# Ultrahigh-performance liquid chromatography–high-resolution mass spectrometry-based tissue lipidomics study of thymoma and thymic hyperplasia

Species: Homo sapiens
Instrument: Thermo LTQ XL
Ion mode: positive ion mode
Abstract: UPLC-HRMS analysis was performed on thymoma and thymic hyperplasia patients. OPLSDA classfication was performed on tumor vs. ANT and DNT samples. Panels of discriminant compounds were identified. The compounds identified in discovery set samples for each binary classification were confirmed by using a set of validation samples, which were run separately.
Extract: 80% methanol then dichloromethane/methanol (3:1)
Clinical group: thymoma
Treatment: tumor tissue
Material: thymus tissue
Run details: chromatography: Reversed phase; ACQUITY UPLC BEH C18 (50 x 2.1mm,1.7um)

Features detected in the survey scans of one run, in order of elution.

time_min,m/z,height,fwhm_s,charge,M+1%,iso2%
6.77,784.470,3.2e4,10,-,-,-
6.77,758.406,2.9e4,7,-,-,-
6.77,758.275,2.0e4,14,-,-,-
6.77,732.493,2.0e4,8,-,-,-
6.77,192.856,2.0e4,10,-,-,-
6.77,757.554,1.8e4,6,-,-,-
6.77,786.521,1.2e4,7,-,-,-
6.78,784.685,3.2e4,9,-,-,-
6.78,273.494,3.2e4,21,-,-,-
6.78,683.562,1.6e4,4,-,-,-
6.78,198.205,1.4e4,18,-,-,-
6.78,792.484,1.2e4,7,-,-,-
6.80,784.656,8.3e4,14,1,43,-
6.80,783.609,7.6e4,24,-,-,-
6.80,784.632,7.5e4,19,-,-,-
6.80,785.549,7.0e4,12,1,34,-
6.80,784.522,6.5e4,12,-,-,-
6.80,736.586,6.4e4,14,1,58,-
6.80,784.496,3.5e4,13,1,61,-
6.80,784.709,3.4e4,7,-,-,-
6.80,784.460,3.1e4,10,-,-,-
6.80,808.662,2.8e4,11,-,-,-
6.80,782.715,2.4e4,7,-,-,-
6.80,783.495,2.0e4,7,-,-,-
6.80,733.591,1.8e4,21,-,-,-
6.80,830.567,1.7e4,12,-,-,-
6.81,759.617,1.2e5,3,-,-,-
6.81,758.518,9.4e4,25,-,-,-
6.81,758.648,8.1e4,9,-,-,-
6.81,198.124,6.8e4,10,-,-,-
6.81,758.456,5.6e4,7,-,-,-
6.81,820.583,3.5e4,11,1,38,-
6.81,784.451,3.1e4,11,-,-,-
6.81,784.734,3.0e4,9,-,-,-
6.81,429.533,2.9e4,6,-,-,-
6.81,785.675,2.5e4,6,-,-,-
6.81,783.650,2.3e4,5,-,-,-
6.82,787.610,3.1e4,8,-,-,-
6.82,828.557,2.5e4,10,-,-,-
6.82,783.511,2.1e4,9,-,-,-
6.82,743.579,1.4e4,6,-,-,-
6.82,885.622,1.4e4,11,-,-,-
6.84,784.641,6.7e4,10,1,46,-
6.84,785.521,3.6e4,12,-,-,-
6.84,784.437,2.9e4,11,-,-,-
6.84,793.609,2.0e4,7,-,-,-
6.84,782.422,1.9e4,9,-,-,-
6.84,838.563,1.8e4,7,-,-,-
6.85,785.654,3.0e4,13,-,-,-
6.85,784.688,3.0e4,18,1,35,-
6.85,708.600,2.5e4,11,-,-,-
6.85,785.511,2.4e4,4,-,-,-
6.87,785.632,5.1e4,14,-,-,-
6.87,799.999,2.5e4,6,-,-,-
6.87,782.685,2.1e4,11,-,-,-
6.87,784.409,1.8e4,8,3,124,-
6.87,844.619,1.6e4,11,-,-,-
6.87,783.522,1.5e4,14,-,-,-
6.87,785.687,1.5e4,10,-,-,-
6.87,845.623,1.4e4,8,-,-,-
6.88,808.554,6.0e4,25,-,-,-
6.88,274.274,1.9e4,13,-,-,-
6.88,732.507,1.6e4,10,-,-,-
6.88,241.621,1.4e4,9,-,-,-
6.90,758.492,5.5e4,15,-,-,-
6.90,809.619,3.9e4,14,-,-,-
6.90,740.492,3.2e4,9,-,-,-
6.90,768.590,2.2e4,11,-,-,-
6.90,733.528,1.9e4,8,-,-,-
6.90,732.619,1.8e4,11,-,-,-
6.90,740.564,1.6e4,8,-,-,-
6.90,599.468,1.4e4,4,-,-,-
6.90,183.141,1.3e4,11,-,-,-
6.91,198.126,6.1e4,6,-,-,-
6.91,200.002,4.7e4,10,-,-,-
6.91,842.625,2.4e4,9,-,-,-
6.91,932.616,1.9e4,11,-,-,-
6.91,732.495,1.9e4,12,-,-,-
6.91,618.544,1.8e4,10,-,-,-
6.91,599.484,1.6e4,6,-,-,-
6.91,910.630,1.4e4,11,1,78,-
6.91,199.998,1.3e4,4,-,-,-
6.91,809.518,1.2e4,6,-,-,-
6.93,429.548,2.6e4,9,-,-,-
6.93,758.773,1.3e4,12,-,-,-
6.94,887.563,6.1e4,11,-,-,-
6.94,878.577,1.2e4,12,-,-,-
6.96,784.529,3.0e4,5,-,-,-
6.96,100.735,2.8e4,9,-,-,-
6.96,783.620,2.2e4,11,-,-,-
6.96,843.628,1.7e4,5,-,-,-
6.96,957.526,1.1e4,11,-,-,-
6.96,114.066,1.1e4,6,-,-,-
6.97,759.611,5.5e4,21,-,-,-
6.97,627.534,4.9e4,14,1,47,-
6.97,200.004,3.9e4,4,-,-,-
6.97,759.658,2.2e4,21,-,-,-
6.97,909.546,1.8e4,13,1,65,-
6.97,759.667,1.8e4,7,-,-,-
6.97,758.274,1.4e4,11,-,-,-
6.97,752.542,1.2e4,4,-,-,-
6.99,690.543,7.2e4,11,1,50,-
6.99,760.551,3.5e4,11,-,-,-
6.99,834.628,2.0e4,31,-,-,-
6.99,834.638,1.5e4,11,-,-,-
6.99,822.599,1.5e4,15,-,-,-
6.99,226.151,1.4e4,12,-,-,-
6.99,771.571,1.3e4,10,-,-,-
7.00,930.604,8.7e4,16,1,56,-
7.00,198.122,4.9e4,4,-,-,-
7.00,904.550,4.0e4,12,1,71,-
7.00,888.567,3.4e4,9,-,-,-
7.00,759.524,3.4e4,12,-,-,-
7.00,524.503,3.2e4,9,-,-,-
7.00,625.484,1.7e4,9,1,63,-
7.00,798.590,1.7e4,11,-,-,-
7.00,758.328,1.2e4,14,2,150,-
7.01,904.630,5.2e4,14,1,45,-
7.01,732.534,4.6e4,16,-,-,-
7.01,759.482,3.1e4,18,-,-,-
7.01,759.462,2.0e4,6,-,-,-
7.01,810.642,1.9e4,10,-,-,-
7.01,759.676,1.8e4,12,-,-,-
7.01,758.877,1.8e4,7,-,-,-
7.01,760.617,1.6e4,10,-,-,-
7.01,758.851,1.5e4,10,-,-,-
7.01,759.451,1.2e4,5,-,-,-
7.01,758.790,1.2e4,6,-,-,-
7.03,758.416,1.8e4,17,3,91,-
7.03,904.509,1.8e4,12,-,-,-
7.03,198.130,1.5e4,9,-,-,-
7.04,758.626,8.0e4,12,-,-,-
7.04,690.507,3.4e4,18,-,-,-
7.04,758.423,2.2e4,11,3,72,-
7.04,794.608,1.5e4,8,-,-,-
7.04,763.601,1.3e4,11,-,-,-
7.06,758.525,7.2e4,11,-,-,-
7.06,767.596,4.1e4,11,-,-,-
7.06,758.777,1.9e4,5,-,-,-
7.06,758.368,1.8e4,5,3,124,-
7.06,304.300,1.2e4,41,-,-,-
7.07,808.612,6.8e4,10,-,-,-
7.07,200.003,4.5e4,10,-,-,-
7.07,759.515,3.5e4,5,-,-,-
7.07,429.531,2.8e4,6,-,-,-
7.07,966.439,2.0e4,6,-,-,-
7.07,794.570,1.7e4,8,-,-,-
7.07,733.530,1.6e4,8,-,-,-
7.07,759.698,1.5e4,10,-,-,-
7.07,809.626,1.5e4,11,-,-,-
7.07,618.523,1.5e4,6,-,-,-
7.09,758.719,2.1e4,12,-,-,-
7.09,691.511,1.2e4,15,-,-,-
7.10,808.557,4.4e4,8,-,-,-
7.12,784.508,8.4e4,14,1,46,-
7.12,786.569,5.3e4,12,-,-,-
7.12,786.557,3.6e4,18,-,-,-
7.12,759.645,2.4e4,8,-,-,-
7.12,813.622,1.9e4,12,-,-,-
7.12,786.533,1.4e4,13,-,-,-
7.12,315.575,1.3e4,6,-,-,-
7.12,627.503,1.2e4,10,-,-,-
7.12,198.045,1.2e4,11,-,-,-
7.13,784.675,6.6e4,12,1,34,-
7.13,784.491,5.6e4,15,1,49,-
7.13,784.908,2.9e4,5,-,-,-
7.13,732.587,2.3e4,9,-,-,-
7.13,784.259,1.8e4,8,2,144,-
7.13,708.546,1.6e4,5,-,-,-
7.15,784.476,5.0e4,11,-,-,-
7.15,784.442,3.9e4,12,1,47,-
7.15,784.833,2.5e4,7,-,-,-
7.15,784.369,2.0e4,9,-,-,-
7.16,785.519,6.2e4,16,1,30,-
7.16,759.525,2.7e4,8,-,-,-
7.16,785.699,2.6e4,13,-,-,-
7.16,844.620,1.7e4,18,-,-,-
7.16,787.143,1.6e4,17,-,-,-
7.16,766.623,1.5e4,10,-,-,-
7.18,785.659,6.2e4,9,-,-,-
7.18,196.149,6.0e4,18,-,-,-
7.18,198.124,5.9e4,3,-,-,-
7.18,196.400,2.9e4,15,-,-,-
7.18,793.609,2.4e4,8,-,-,-
7.18,785.426,2.0e4,5,-,-,-
7.18,784.271,1.8e4,9,2,143,-
7.18,767.613,1.7e4,4,-,-,-
7.18,196.274,1.5e4,10,-,-,-
7.18,814.564,1.3e4,6,-,-,-
7.19,785.636,9.1e4,7,1,17,-
7.19,786.626,3.9e4,6,-,-,-
7.19,784.866,2.4e4,5,-,-,-
7.19,784.305,1.9e4,8,2,132,-
7.19,720.590,1.4e4,11,-,-,-
7.19,782.623,1.3e4,12,-,-,-
7.19,174.243,1.2e4,5,-,-,-
7.20,784.643,9.5e4,11,1,52,-
7.20,784.688,4.9e4,14,-,-,-
7.20,784.800,2.6e4,14,-,-,-
7.20,784.409,2.4e4,14,3,112,-
7.20,784.286,1.8e4,6,2,125,-
7.20,784.825,1.3e4,11,-,-,-
7.22,785.644,5.1e4,10,-,-,-
7.22,811.560,2.2e4,13,-,-,-
7.22,784.383,2.2e4,9,3,185,-
7.22,822.539,2.2e4,14,-,-,-
7.22,784.351,2.1e4,11,-,-,-
7.22,758.452,1.6e4,5,-,-,-
7.22,785.789,1.2e4,4,-,-,-
7.23,793.556,1.0e5,24,-,-,-
7.23,784.537,6.7e4,4,-,-,-
7.23,784.464,5.0e4,6,1,43,-
7.23,200.004,4.1e4,12,-,-,-
7.23,784.416,3.0e4,16,-,-,-
7.23,785.724,2.3e4,10,-,-,-
7.23,784.341,1.9e4,8,-,-,-
7.25,784.317,1.7e4,12,-,-,-
7.25,785.759,1.6e4,10,-,-,-
7.26,762.529,9.1e4,32,1,54,-
7.26,810.658,3.3e4,13,-,-,-
7.26,758.486,1.9e4,14,-,-,-
7.26,819.570,1.5e4,11,-,-,-
7.26,810.443,1.4e4,10,-,-,-
7.26,708.544,1.1e4,11,-,-,-
7.28,810.556,7.1e4,12,-,-,-
7.28,811.643,5.5e4,11,-,-,-
7.28,758.617,3.3e4,4,-,-,-
7.28,810.700,2.5e4,11,-,-,-
7.28,800.006,2.3e4,26,-,-,-
7.28,816.573,2.0e4,11,1,54,-
7.28,778.539,1.8e4,11,-,-,-
7.28,618.514,1.8e4,10,-,-,-
7.28,928.589,1.5e4,48,-,-,-
7.28,198.048,1.3e4,16,-,-,-
7.29,810.529,3.7e4,5,1,52,-
7.29,815.550,2.0e4,19,-,-,-
7.29,811.527,1.6e4,12,-,-,-
7.29,810.492,1.3e4,9,-,-,-
7.29,810.757,1.2e4,8,-,-,-
7.29,122.125,1.2e4,13,-,-,-
7.31,202.653,2.4e4,14,-,-,-
7.31,811.660,1.8e4,6,-,-,-
7.31,575.471,1.7e4,18,-,-,-
7.31,820.606,1.7e4,10,-,-,-
7.31,202.903,1.1e4,11,-,-,-
7.32,966.431,1.8e4,6,-,-,-
7.32,214.090,1.2e4,7,-,-,-
7.32,198.124,1.2e4,8,-,-,-
7.34,759.638,1.7e4,6,-,-,-
7.34,758.712,1.2e4,9,-,-,-
7.35,810.636,1.1e5,12,1,54,-
7.35,682.541,3.3e4,11,1,41,-
7.35,740.544,2.0e4,6,-,-,-
7.35,810.513,1.9e4,17,-,-,-
7.35,783.605,1.7e4,11,-,-,-
7.35,746.601,1.5e4,11,-,-,-
7.35,703.552,1.4e4,4,-,-,-
7.35,732.582,1.4e4,4,-,-,-
7.35,384.336,1.2e4,11,-,-,-
7.35,856.568,1.2e4,13,-,-,-
7.35,732.524,1.2e4,9,-,-,-
7.35,122.096,1.2e4,9,-,-,-
7.37,198.129,5.3e4,10,-,-,-
7.37,784.668,3.1e4,16,-,-,-
7.37,705.608,2.1e4,8,-,-,-
7.37,758.656,1.7e4,5,-,-,-
7.38,810.712,1.7e4,11,-,-,-
7.38,745.548,1.6e4,16,-,-,-
7.38,430.408,1.2e4,26,-,-,-
7.38,782.523,1.2e4,8,-,-,-
7.38,601.484,1.2e4,7,-,-,-
7.40,524.503,1.1e4,9,-,-,-
7.41,785.542,2.3e4,10,-,-,-
7.41,790.549,1.5e4,6,-,-,-
7.42,720.574,2.8e4,6,-,-,-
7.42,784.702,1.9e4,19,-,-,-
7.42,766.615,1.4e4,4,-,-,-
7.42,386.354,1.4e4,18,-,-,-
7.42,618.492,1.2e4,7,-,-,-
7.44,702.588,3.9e4,11,-,-,-
7.44,800.557,3.7e4,12,1,43,-
7.44,238.144,2.4e4,17,-,-,-
7.44,429.509,2.2e4,7,-,-,-
7.44,824.604,1.9e4,16,-,-,-
7.45,793.575,4.9e4,11,-,-,-
7.45,768.505,1.4e4,11,-,-,-
7.47,812.626,3.0e4,8,-,-,-
7.47,769.530,1.7e4,8,-,-,-
7.48,167.013,5.2e4,15,-,-,-
7.48,790.570,2.9e4,15,1,45,-
7.48,192.150,1.9e4,11,-,-,-
7.48,888.566,1.8e4,12,-,-,-
7.48,815.563,1.7e4,23,-,-,-
7.48,804.549,1.6e4,6,-,-,-
7.48,966.386,1.4e4,4,-,-,-
7.50,767.599,1.8e4,8,-,-,-
7.50,836.587,1.3e4,4,-,-,-
7.50,785.499,1.3e4,11,-,-,-
7.50,736.529,1.2e4,11,-,-,-
7.51,795.644,6.0e4,11,-,-,-
7.51,769.569,5.0e4,8,1,52,-
7.51,795.575,3.9e4,14,-,-,-
7.51,768.662,3.1e4,12,-,-,-
7.51,808.627,1.8e4,9,-,-,-
7.51,808.609,1.7e4,12,-,-,-
7.51,836.578,1.2e4,9,-,-,-
7.53,768.494,2.5e4,8,-,-,-
7.53,858.601,1.5e4,11,-,-,-
7.53,198.905,1.3e4,13,-,-,-
7.54,198.125,4.4e4,6,-,-,-
7.54,854.573,4.3e4,27,-,-,-
7.54,768.529,3.8e4,4,-,-,-
7.54,103.111,3.7e4,7,-,-,-
7.54,200.000,3.5e4,6,-,-,-
7.54,785.632,3.3e4,25,-,-,-
7.54,796.632,3.3e4,17,-,-,-
7.54,784.507,3.2e4,15,-,-,-
7.54,795.542,3.2e4,6,-,-,-
7.54,839.623,3.2e4,11,-,-,-
7.54,198.654,2.8e4,13,-,-,-
7.54,768.646,2.5e4,9,-,-,-
7.54,784.484,2.2e4,7,-,-,-
7.54,784.672,1.9e4,6,-,-,-
7.54,784.745,1.4e4,12,-,-,-
7.54,754.539,1.4e4,17,-,-,-
7.54,832.559,1.3e4,10,-,-,-
7.56,816.586,3.1e4,11,1,57,-
7.56,784.709,1.4e4,10,-,-,-
7.57,198.126,5.2e4,11,-,-,-
7.57,794.677,4.6e4,9,1,48,-
7.57,794.658,3.8e4,7,1,50,47
7.57,794.536,3.7e4,11,-,-,-
7.57,758.546,3.3e4,7,-,-,-
7.57,784.528,3.1e4,13,-,-,-
7.57,809.609,2.8e4,8,-,-,-
7.57,768.654,2.8e4,14,-,-,-
7.57,794.687,2.6e4,9,1,62,-
7.57,785.658,2.5e4,7,-,-,-
7.57,819.571,1.9e4,13,-,-,-
7.57,904.559,1.6e4,6,-,-,-
7.57,116.143,1.2e4,17,-,-,-
7.59,794.643,1.1e5,10,-,-,-
7.59,855.577,2.2e4,18,-,-,-
7.59,766.597,1.6e4,5,-,-,-
7.59,786.624,1.3e4,9,-,-,-
7.60,784.631,7.4e4,5,-,-,-
7.60,769.618,2.8e4,5,-,-,-
7.60,785.543,2.6e4,11,-,-,-
7.60,795.562,2.4e4,13,-,-,-
7.60,429.485,2.0e4,7,-,-,-
7.60,748.549,1.7e4,9,-,-,-
7.60,784.446,1.4e4,8,-,-,-
7.60,627.534,1.3e4,48,-,-,-
7.60,782.546,1.2e4,8,-,-,-
7.62,818.567,3.6e4,14,-,-,-
7.62,189.102,1.5e4,32,-,-,-
7.62,618.457,1.3e4,7,-,-,-
7.63,228.196,1.3e4,11,-,-,-
7.63,848.554,1.2e4,14,-,-,-
7.65,721.585,1.4e4,11,-,-,-
7.66,100.512,8.6e4,24,-,-,-
7.66,814.611,3.0e4,14,-,-,-
7.66,200.007,1.6e4,7,-,-,-
7.66,966.338,1.6e4,7,-,-,-
7.66,625.498,1.3e4,12,-,-,-
7.66,601.499,1.2e4,13,-,-,-
7.66,627.507,1.2e4,11,-,-,-
7.68,784.617,6.2e4,13,-,-,-
7.68,100.623,2.2e4,10,-,-,-
7.68,274.275,1.5e4,12,-,-,-
7.69,200.002,3.1e4,8,-,-,-
7.69,794.560,2.8e4,10,-,-,-
7.69,810.512,2.4e4,16,-,-,-
7.69,783.595,2.0e4,8,-,-,-
7.69,758.527,1.5e4,11,-,-,-
7.69,810.474,1.4e4,6,-,-,-
7.69,202.904,1.2e4,20,-,-,-
7.70,810.552,4.2e4,15,1,48,-
7.70,811.570,4.2e4,17,-,-,-
7.70,794.646,3.1e4,8,-,-,-
7.70,834.567,2.8e4,11,1,49,-
7.72,810.577,8.2e4,20,-,-,-
7.72,810.660,4.0e4,10,1,45,-
7.72,810.531,3.9e4,18,1,50,-
7.72,758.547,2.6e4,24,-,-,-
7.72,834.552,1.8e4,4,-,-,-
7.72,834.532,1.7e4,11,-,-,-
7.72,811.678,1.5e4,6,-,-,-
7.72,758.624,1.4e4,14,-,-,-
7.72,785.524,1.2e4,9,-,-,-
7.73,724.507,1.1e5,13,1,57,-
7.73,724.557,9.8e4,13,1,43,-
7.73,810.633,9.4e4,10,1,43,-
7.73,241.591,1.3e4,6,-,-,-
7.73,810.435,1.2e4,5,-,-,-
7.75,198.127,5.0e4,16,-,-,-
7.75,724.485,4.5e4,13,1,46,-
7.75,746.509,3.5e4,12,1,47,-
7.75,810.713,2.0e4,13,-,-,-
7.75,707.519,1.3e4,21,-,-,-
